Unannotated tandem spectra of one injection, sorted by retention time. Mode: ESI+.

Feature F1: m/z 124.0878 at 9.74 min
| m/z | rel. int. |
|---|---|
| 123.0927 | 13 |
| 123.9997 | 8 |
| 124.0519 | 14 |
| 124.0888 | 100 |

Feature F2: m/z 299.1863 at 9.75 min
| m/z | rel. int. |
|---|---|
| 132.1006 | 12 |
| 195.1101 | 15 |
| 231.0130 | 17 |
| 256.1581 | 8 |
| 299.1819 | 100 |

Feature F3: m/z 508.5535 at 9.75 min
| m/z | rel. int. |
|---|---|
| 184.2082 | 5 |
| 254.2467 | 9 |
| 256.2711 | 8 |
| 265.2029 | 4 |
| 282.2797 | 10 |
| 317.1100 | 4 |
| 363.1558 | 4 |
| 493.0077 | 5 |
| 506.3464 | 5 |
| 508.5464 | 100 |

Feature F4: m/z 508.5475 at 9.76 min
| m/z | rel. int. |
|---|---|
| 151.1415 | 3 |
| 183.2128 | 3 |
| 225.2308 | 5 |
| 254.2594 | 4 |
| 256.2323 | 4 |
| 256.2637 | 7 |
| 282.2844 | 5 |
| 283.2758 | 4 |
| 310.3039 | 6 |
| 508.5453 | 100 |

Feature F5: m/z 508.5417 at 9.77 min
| m/z | rel. int. |
|---|---|
| 113.1269 | 3 |
| 253.2392 | 4 |
| 256.2712 | 4 |
| 257.2754 | 6 |
| 265.1985 | 7 |
| 281.3008 | 6 |
| 285.2944 | 3 |
| 445.3675 | 4 |
| 469.2920 | 4 |
| 508.5445 | 100 |

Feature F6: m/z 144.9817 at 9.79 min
| m/z | rel. int. |
|---|---|
| 102.0683 | 18 |
| 103.9404 | 17 |
| 121.9153 | 19 |
| 121.9529 | 55 |
| 121.9677 | 36 |
| 124.0158 | 7 |
| 131.9619 | 16 |
| 133.9732 | 15 |
| 144.9800 | 100 |

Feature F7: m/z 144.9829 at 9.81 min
| m/z | rel. int. |
|---|---|
| 121.9653 | 72 |
| 132.9534 | 10 |
| 144.9808 | 100 |

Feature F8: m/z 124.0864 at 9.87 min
| m/z | rel. int. |
|---|---|
| 83.0600 | 3 |
| 124.0872 | 100 |

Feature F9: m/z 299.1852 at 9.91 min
| m/z | rel. int. |
|---|---|
| 96.9189 | 15 |
| 162.9975 | 18 |
| 182.8941 | 18 |
| 184.8905 | 14 |
| 201.1534 | 18 |
| 202.9007 | 4 |
| 242.8235 | 9 |
| 252.8867 | 12 |
| 297.1626 | 11 |
| 299.1844 | 100 |

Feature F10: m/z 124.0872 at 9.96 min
| m/z | rel. int. |
|---|---|
| 84.9616 | 7 |
| 98.9596 | 9 |
| 102.9552 | 8 |
| 108.9629 | 9 |
| 113.9512 | 11 |
| 113.9710 | 7 |
| 114.9699 | 7 |
| 115.9649 | 100 |
| 116.9739 | 29 |
| 124.0898 | 63 |

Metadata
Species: Staphylococcus epidermidis
MS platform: maXis
This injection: setting: healthy human skin isolate; extract: methanol; material: bacterial culture supernatant extract; medium: Tryptic Soy Broth
Dataset: Staphylococcus healthy skin isolates
